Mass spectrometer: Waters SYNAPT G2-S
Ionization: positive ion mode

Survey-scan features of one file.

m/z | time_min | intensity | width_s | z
430.908 | 9.94 | 1.4e3 | 92 | -
201.071 | 9.94 | 1.2e3 | 154 | -
457.342 | 9.94 | 8.8e2 | 23 | -
216.122 | 9.94 | 5.0e2 | 24 | -
215.084 | 9.94 | 4.2e2 | 75 | -
287.146 | 9.94 | 3.7e2 | 24 | -
179.117 | 9.94 | 2.5e2 | 43 | -
237.107 | 9.94 | 2.4e2 | 64 | -
514.868 | 9.94 | 2.1e2 | 87 | -
447.094 | 10.00 | 4.3e2 | 20 | -
379.109 | 10.00 | 3.8e2 | 24 | -
359.200 | 10.00 | 3.4e2 | 52 | -
273.131 | 10.00 | 3.2e2 | 31 | -
327.097 | 10.00 | 3.1e2 | 20 | -
200.235 | 10.00 | 2.8e2 | 83 | -
405.169 | 10.00 | 2.5e2 | 64 | -
241.101 | 10.00 | 2.0e2 | 99 | -
190.132 | 10.00 | 1.9e2 | 47 | -
218.155 | 10.00 | 1.7e2 | 36 | -
230.245 | 10.07 | 7.7e2 | 83 | -
446.881 | 10.07 | 4.9e2 | 128 | -
313.158 | 10.07 | 4.2e2 | 51 | -
488.864 | 10.07 | 4.0e2 | 115 | -
171.061 | 10.07 | 2.9e2 | 91 | -
151.096 | 10.07 | 2.8e2 | 52 | -
232.166 | 10.07 | 2.7e2 | 119 | -
161.106 | 10.07 | 2.6e2 | 64 | -
156.079 | 10.07 | 2.4e2 | 64 | -
685.423 | 10.07 | 1.6e2 | 51 | -
201.108 | 10.13 | 4.6e2 | 88 | -
151.121 | 10.13 | 4.0e2 | 186 | -
373.214 | 10.13 | 3.8e2 | 126 | -
178.157 | 10.13 | 3.5e2 | 59 | -
158.189 | 10.13 | 2.8e2 | 44 | -
208.132 | 10.13 | 1.6e2 | 32 | -
385.231 | 10.19 | 1.4e3 | 23 | -
158.095 | 10.19 | 8.2e2 | 246 | -
339.282 | 10.19 | 5.6e2 | 15 | -
634.866 | 10.19 | 4.1e2 | 89 | -
270.972 | 10.19 | 4.0e2 | 43 | -
277.102 | 10.19 | 3.6e2 | 52 | -
180.111 | 10.19 | 3.5e2 | 47 | -
272.189 | 10.19 | 3.3e2 | 56 | -
150.090 | 10.19 | 3.2e2 | 80 | -
290.071 | 10.19 | 2.6e2 | 97 | -
336.832 | 10.19 | 2.6e2 | 31 | -
611.178 | 10.19 | 2.1e2 | 55 | -
263.156 | 10.19 | 2.0e2 | 20 | -
383.309 | 10.27 | 1.7e3 | 16 | -
471.361 | 10.27 | 9.1e2 | 21 | -
233.078 | 10.27 | 5.2e2 | 41 | -
305.152 | 10.27 | 4.1e2 | 92 | -
148.110 | 10.27 | 3.4e2 | 99 | -
135.090 | 10.27 | 3.2e2 | 95 | -
194.127 | 10.27 | 2.7e2 | 39 | -
284.292 | 10.27 | 2.6e2 | 36 | -
220.110 | 10.27 | 2.6e2 | 21 | -
249.181 | 10.27 | 2.4e2 | 35 | -
556.856 | 10.27 | 2.1e2 | 80 | -
126.084 | 10.27 | 2.1e2 | 70 | -
302.163 | 10.27 | 1.8e2 | 20 | -
159.090 | 10.27 | 1.7e2 | 28 | -
136.074 | 10.27 | 1.3e2 | 31 | -
702.855 | 10.32 | 4.0e2 | 43 | -
349.178 | 10.32 | 3.2e2 | 114 | -
427.334 | 10.32 | 3.0e2 | 24 | -
180.065 | 10.32 | 2.4e2 | 63 | -
147.090 | 10.40 | 2.9e2 | 108 | -
291.190 | 10.40 | 2.8e2 | 62 | -
493.345 | 10.40 | 2.8e2 | 28 | -
175.096 | 10.40 | 2.3e2 | 88 | -
275.158 | 10.40 | 2.1e2 | 80 | -
184.977 | 10.40 | 2.0e2 | 88 | -
155.153 | 10.40 | 2.0e2 | 166 | -
277.137 | 10.40 | 1.6e2 | 55 | -
229.153 | 10.40 | 1.6e2 | 55 | -
106.950 | 10.46 | 4.7e2 | 108 | -
172.110 | 10.46 | 2.4e2 | 56 | -
307.149 | 10.46 | 2.2e2 | 39 | -
190.107 | 10.46 | 2.0e2 | 67 | -
203.127 | 10.46 | 2.0e2 | 67 | -
227.952 | 10.46 | 1.5e2 | 43 | -
175.131 | 10.54 | 4.0e2 | 36 | -
241.174 | 10.54 | 4.0e2 | 28 | -
393.291 | 10.54 | 3.8e2 | 16 | -
457.208 | 10.54 | 2.9e2 | 28 | -
410.851 | 10.54 | 2.8e2 | 40 | -
100.075 | 10.54 | 2.2e2 | 78 | -
368.422 | 10.54 | 2.2e2 | 52 | -
309.164 | 10.54 | 1.7e2 | 40 | -
685.193 | 10.54 | 1.4e2 | 59 | -
174.080 | 10.59 | 9.9e2 | 222 | -
352.891 | 10.59 | 7.8e2 | 44 | -
421.332 | 10.59 | 6.5e2 | 11 | -
177.111 | 10.59 | 3.9e2 | 230 | -
178.131 | 10.59 | 3.8e2 | 32 | -
199.093 | 10.59 | 3.2e2 | 108 | -
133.075 | 10.59 | 3.0e2 | 23 | -
566.875 | 10.59 | 2.8e2 | 28 | -
443.329 | 10.59 | 2.3e2 | 20 | -
219.106 | 10.59 | 2.2e2 | 67 | -
214.251 | 10.59 | 1.9e2 | 62 | -
231.120 | 10.65 | 5.6e2 | 76 | -
164.116 | 10.65 | 3.9e2 | 63 | -
257.096 | 10.65 | 3.2e2 | 99 | -
332.210 | 10.65 | 2.1e2 | 16 | -
279.153 | 10.65 | 1.9e2 | 36 | -
271.148 | 10.73 | 1.0e3 | 241 | -
553.373 | 10.73 | 7.3e2 | 28 | -
144.079 | 10.73 | 4.7e2 | 107 | -
136.020 | 10.73 | 3.8e2 | 161 | -
177.136 | 10.73 | 1.5e2 | 72 | -
164.142 | 10.78 | 3.0e2 | 127 | -
156.079 | 10.78 | 1.7e2 | 16 | -
361.142 | 10.86 | 5.2e2 | 32 | -
167.116 | 10.86 | 2.7e2 | 91 | -
703.537 | 10.86 | 2.2e2 | 39 | -
294.170 | 10.86 | 2.0e2 | 34 | -
315.116 | 10.86 | 1.4e2 | 28 | -
186.127 | 10.86 | 1.3e2 | 24 | -
338.339 | 10.92 | 1.6e3 | 24 | -
165.100 | 10.92 | 3.0e2 | 222 | -
273.128 | 10.92 | 2.8e2 | 39 | -
218.916 | 10.92 | 2.7e2 | 52 | -
634.871 | 10.92 | 2.6e2 | 52 | -
200.182 | 10.92 | 2.3e2 | 28 | -
192.174 | 10.92 | 2.0e2 | 52 | -
126.077 | 10.92 | 2.0e2 | 75 | -
303.141 | 10.92 | 1.4e2 | 28 | -
441.288 | 11.00 | 1.2e3 | 11 | -
582.396 | 11.00 | 1.1e3 | 16 | 2
149.106 | 11.00 | 3.2e2 | 55 | -
368.419 | 11.00 | 3.1e2 | 24 | -
327.249 | 11.00 | 2.6e2 | 36 | -
163.121 | 11.00 | 2.5e2 | 138 | -
312.253 | 11.00 | 2.4e2 | 75 | -
329.192 | 11.00 | 2.3e2 | 47 | -
758.212 | 11.00 | 2.0e2 | 43 | -
175.032 | 11.00 | 1.6e2 | 52 | -
191.116 | 11.05 | 1.9e2 | 43 | -
167.092 | 11.05 | 1.7e2 | 32 | -
694.826 | 11.05 | 1.5e2 | 47 | -
141.101 | 11.05 | 1.2e2 | 23 | -
498.896 | 11.11 | 4.1e2 | 83 | -
457.267 | 11.11 | 4.0e2 | 20 | -
779.141 | 11.11 | 3.2e2 | 43 | -
277.102 | 11.11 | 2.9e2 | 47 | -
190.132 | 11.11 | 1.6e2 | 31 | -
441.293 | 11.19 | 2.1e3 | 23 | 1
216.125 | 11.19 | 6.1e2 | 75 | -
273.095 | 11.19 | 5.6e2 | 52 | -
247.166 | 11.19 | 5.4e2 | 67 | -
245.134 | 11.19 | 5.3e2 | 24 | -
262.110 | 11.19 | 2.6e2 | 28 | -
217.080 | 11.19 | 1.8e2 | 62 | -
611.410 | 11.25 | 6.6e2 | 20 | -
293.171 | 11.25 | 3.3e2 | 40 | -
134.070 | 11.25 | 2.4e2 | 96 | -
240.230 | 11.25 | 2.3e2 | 28 | -
760.208 | 11.25 | 2.0e2 | 43 | -
130.064 | 11.32 | 5.5e2 | 217 | -
378.899 | 11.32 | 3.9e2 | 39 | -
148.111 | 11.32 | 3.3e2 | 67 | -
273.130 | 11.32 | 3.2e2 | 71 | -
305.155 | 11.32 | 2.9e2 | 59 | -
759.210 | 11.32 | 2.4e2 | 55 | -
168.112 | 11.32 | 2.3e2 | 36 | -
194.127 | 11.32 | 2.1e2 | 138 | -
463.873 | 11.32 | 1.1e2 | 36 | -
611.417 | 11.38 | 9.5e2 | 15 | -
152.117 | 11.38 | 5.1e2 | 60 | -
220.107 | 11.38 | 4.4e2 | 63 | -
166.133 | 11.38 | 3.3e2 | 39 | -
200.235 | 11.38 | 3.1e2 | 47 | -
164.106 | 11.38 | 2.7e2 | 98 | -
203.063 | 11.38 | 1.6e2 | 44 | -
207.123 | 11.38 | 1.6e2 | 21 | -
358.151 | 11.46 | 3.9e2 | 20 | -
373.115 | 11.46 | 3.0e2 | 28 | -
493.112 | 11.46 | 2.7e2 | 24 | -
624.835 | 11.46 | 2.6e2 | 86 | -
195.121 | 11.46 | 2.5e2 | 71 | -
631.561 | 11.46 | 2.0e2 | 47 | -
338.105 | 11.46 | 1.8e2 | 83 | -
357.142 | 11.51 | 1.8e3 | 36 | 1
261.128 | 11.51 | 9.2e2 | 115 | -
550.621 | 11.51 | 4.1e2 | 115 | -
566.877 | 11.51 | 4.1e2 | 31 | -
425.128 | 11.51 | 3.9e2 | 39 | -
366.132 | 11.51 | 3.5e2 | 28 | -
249.143 | 11.51 | 3.0e2 | 52 | -
179.127 | 11.51 | 2.4e2 | 32 | -
136.074 | 11.51 | 2.1e2 | 52 | -
279.154 | 11.51 | 2.1e2 | 107 | -
206.127 | 11.51 | 2.0e2 | 31 | -
316.177 | 11.51 | 1.9e2 | 67 | -
302.162 | 11.51 | 1.8e2 | 36 | -
252.119 | 11.51 | 1.7e2 | 55 | -
245.131 | 11.57 | 3.7e2 | 20 | -
191.127 | 11.57 | 3.7e2 | 122 | -
